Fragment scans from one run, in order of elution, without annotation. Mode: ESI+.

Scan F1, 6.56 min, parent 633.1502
633.149 100
631.434 4
631.346 2
357.199 3
357.061 3
286.004 4
223.046 3
194.988 9
184.862 2
123.018 4

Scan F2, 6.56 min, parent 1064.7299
1064.731 100
1061.685 24
1060.690 57
686.453 33
685.450 80
624.460 16
511.366 22
441.265 31
380.274 20
227.160 32

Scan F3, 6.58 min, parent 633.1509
633.149 100
631.488 4
361.024 2
357.060 4
356.063 3
355.059 3
285.999 3
225.044 3
194.984 3
184.872 3

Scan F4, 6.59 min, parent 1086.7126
1086.711 100
1083.656 1
1082.669 1

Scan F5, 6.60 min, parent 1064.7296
1064.729 92
1061.689 23
1060.682 44
686.453 37
685.451 100
624.461 17
441.266 49
380.274 36
342.192 18
227.159 32

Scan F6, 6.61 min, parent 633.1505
633.149 100
631.487 7
631.391 6
631.345 6
361.014 6
355.064 6
329.233 14
284.997 7
211.080 6
194.987 13

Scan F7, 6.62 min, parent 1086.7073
1086.711 100
1083.658 2

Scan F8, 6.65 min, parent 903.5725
903.571 100
901.558 2
846.532 2
237.093 1
187.044 1
123.018 1

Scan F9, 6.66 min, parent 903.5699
903.570 100
901.557 2
845.520 1
284.807 1
138.042 1

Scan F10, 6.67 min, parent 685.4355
685.437 100
683.437 6
644.446 3
643.426 4
546.451 3
545.452 5
523.462 4
311.284 9
163.988 7
120.944 4

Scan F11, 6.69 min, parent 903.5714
903.570 100
901.553 7
241.111 1

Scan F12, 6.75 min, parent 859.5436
859.544 100
859.398 1

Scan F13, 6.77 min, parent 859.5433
859.543 100
857.445 1

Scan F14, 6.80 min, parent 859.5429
859.543 100

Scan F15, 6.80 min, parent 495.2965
495.296 100
493.279 8
493.237 12
493.199 8
442.214 6
439.218 5
209.059 6
193.061 9
184.871 10
177.072 6

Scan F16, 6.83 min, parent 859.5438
859.543 100
857.436 1
812.457 1
360.181 1
299.242 1

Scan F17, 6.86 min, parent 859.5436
859.545 100
697.499 2
519.252 2

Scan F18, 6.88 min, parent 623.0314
623.031 94
558.014 35
540.004 100
477.985 41
475.989 25
455.984 21
415.966 16
413.971 14
393.962 23
331.944 12

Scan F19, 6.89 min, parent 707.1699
707.172 100
705.479 4
704.512 3
704.448 3
663.449 3
607.388 4
495.267 3
356.067 4
285.000 3
194.985 5

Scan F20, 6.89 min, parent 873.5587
873.561 100
871.546 1
871.469 1
574.227 1
573.217 5
300.252 1
299.248 6
274.958 4
240.953 1
193.066 1

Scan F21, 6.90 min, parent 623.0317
623.032 87
558.016 30
540.004 100
477.986 41
475.989 23
455.983 21
415.966 14
413.971 15
393.965 22
331.945 12

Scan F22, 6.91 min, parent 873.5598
873.560 100
871.467 1
573.215 2
300.251 1
299.247 3
274.958 3

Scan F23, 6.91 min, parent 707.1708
707.172 100
705.387 3
704.447 2
703.548 2
607.386 2
552.326 2
551.328 6
357.060 4
356.060 3
194.987 2

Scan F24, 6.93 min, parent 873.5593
873.559 100
573.217 1
299.248 2
274.956 1

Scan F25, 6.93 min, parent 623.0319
623.033 85
558.015 32
540.005 100
477.986 35
475.990 22
455.985 18
415.967 15
413.970 16
393.964 20
331.946 11

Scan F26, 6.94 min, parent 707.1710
707.171 100
705.480 3
705.378 4
663.454 3
551.332 4
495.266 5
357.060 3
301.043 3
194.986 2
123.019 3

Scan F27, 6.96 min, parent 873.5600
873.559 100
573.217 1
299.250 1
274.959 1

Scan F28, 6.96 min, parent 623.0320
623.032 87
558.015 31
540.004 100
477.985 38
475.989 21
455.983 20
415.967 14
413.970 13
393.964 22
331.944 11

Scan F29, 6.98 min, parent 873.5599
873.559 100
573.225 1
299.245 1
274.956 1

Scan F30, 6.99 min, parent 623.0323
623.032 87
558.016 35
540.004 100
477.985 41
475.990 22
455.984 22
415.967 14
413.971 16
393.965 24
331.945 11

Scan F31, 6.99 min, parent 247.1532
165.095 6
154.053 3
149.068 3
148.065 36
125.067 5
124.064 100
107.035 10
83.034 5

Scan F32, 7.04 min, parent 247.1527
189.099 3
165.094 12
154.054 3
148.065 19
125.068 2
124.064 100
120.057 7
107.035 10
83.032 6

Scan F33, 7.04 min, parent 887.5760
887.575 100
885.764 1
885.555 1
884.469 1
369.265 1
284.797 1

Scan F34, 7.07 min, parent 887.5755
887.574 100
887.403 1

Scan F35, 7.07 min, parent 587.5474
587.548 100
585.439 4
585.330 2
558.017 2
520.260 2
519.256 4
437.186 2
289.164 1
123.020 1
90.949 1

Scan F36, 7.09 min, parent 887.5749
887.575 100

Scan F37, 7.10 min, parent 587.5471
587.547 100
585.440 4
585.378 1
519.261 4
281.117 1
209.061 1
184.875 1

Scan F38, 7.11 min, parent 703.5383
387.265 27
370.260 24
369.255 100
299.247 19
225.207 22
207.194 16
145.029 47
137.110 19
127.016 21
95.058 20

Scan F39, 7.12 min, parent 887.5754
887.575 100

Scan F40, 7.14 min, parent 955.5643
910.555 3
909.549 6
890.589 4
889.582 15
888.580 47
887.576 100
685.334 2
645.341 5

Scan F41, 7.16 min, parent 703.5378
387.268 26
370.260 24
369.255 100
299.247 20
225.206 22
207.193 20
145.028 48
127.016 22
109.077 17
109.004 21

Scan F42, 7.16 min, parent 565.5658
327.328 13
312.311 7
311.302 24
310.300 96
309.318 16
299.295 20
284.280 8
283.270 26
282.268 100
281.286 20

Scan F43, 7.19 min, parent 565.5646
327.326 20
312.315 6
311.303 18
310.301 100
309.316 14
299.294 19
284.281 7
283.272 20
282.268 95
281.281 15

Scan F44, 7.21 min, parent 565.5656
328.332 6
327.329 12
311.301 20
310.300 100
309.314 14
300.303 5
299.294 17
283.271 21
282.268 90
281.284 12

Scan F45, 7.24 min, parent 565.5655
327.327 17
312.312 6
311.302 21
310.300 97
309.316 13
299.294 15
284.278 5
283.270 26
282.268 100
281.281 15

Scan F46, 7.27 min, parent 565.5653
327.326 14
312.315 4
311.303 26
310.300 94
309.316 18
299.293 12
284.280 6
283.270 29
282.267 100
281.282 19

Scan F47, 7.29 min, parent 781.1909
781.189 100
779.522 3
778.582 3
711.507 4
355.063 6
299.053 6
225.027 4
194.984 4
122.074 3
116.120 10

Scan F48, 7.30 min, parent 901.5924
901.592 100
899.572 1
898.491 1
240.957 1

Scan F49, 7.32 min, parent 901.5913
901.590 100
899.519 1
755.888 1
587.542 1

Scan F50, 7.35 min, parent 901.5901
901.591 100
898.509 1
645.344 1
240.954 1
226.934 1

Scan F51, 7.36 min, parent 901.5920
901.591 100
739.543 1
659.379 1
645.345 1

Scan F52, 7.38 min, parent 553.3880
553.386 10
551.629 48
551.349 4
550.626 100
315.175 3
314.172 8
313.170 41
298.336 6
229.138 3
181.066 3

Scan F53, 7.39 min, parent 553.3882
553.383 12
551.631 47
551.356 4
551.280 3
550.627 100
315.170 3
314.173 4
313.170 36
298.333 6
229.140 5

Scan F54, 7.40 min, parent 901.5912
901.591 100
898.499 2
897.494 1
659.364 2
645.356 1
587.551 1
226.936 1

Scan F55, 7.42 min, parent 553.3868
553.387 14
551.630 50
551.356 3
550.627 100
314.172 4
313.170 39
298.336 2
283.248 2
229.137 5

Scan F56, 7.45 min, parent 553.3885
551.633 42
551.349 3
550.627 100
314.176 2
313.171 11
298.335 5
229.139 3
223.078 2
211.128 4
90.950 3

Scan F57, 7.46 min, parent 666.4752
666.475 100
663.476 8
552.331 8
551.330 9
495.264 21
442.261 15
397.233 8
312.287 8
311.285 38
283.251 35

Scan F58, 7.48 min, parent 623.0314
623.031 99
558.015 34
541.008 13
540.003 100
477.986 37
475.988 24
455.984 21
413.972 16
393.965 24
331.947 11

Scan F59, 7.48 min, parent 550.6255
550.627 100
547.401 2
547.313 2
333.189 2
313.169 4
298.335 5
229.138 4
184.872 3
158.944 2
67.024 2

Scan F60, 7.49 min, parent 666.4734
666.476 100
663.461 12
551.327 12
496.265 11
495.262 23
442.254 16
439.203 9
311.284 43
309.266 9
283.252 47

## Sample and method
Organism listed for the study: Skin microbe isolates
Mass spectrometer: impact HD
Medium: TSB
Setting: human skin isolate
Material: culture extract of skin isolate
Extract: SPE HLB, 100% MeOH elution
Data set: Human Skin Microbiome Isolates
Keywords: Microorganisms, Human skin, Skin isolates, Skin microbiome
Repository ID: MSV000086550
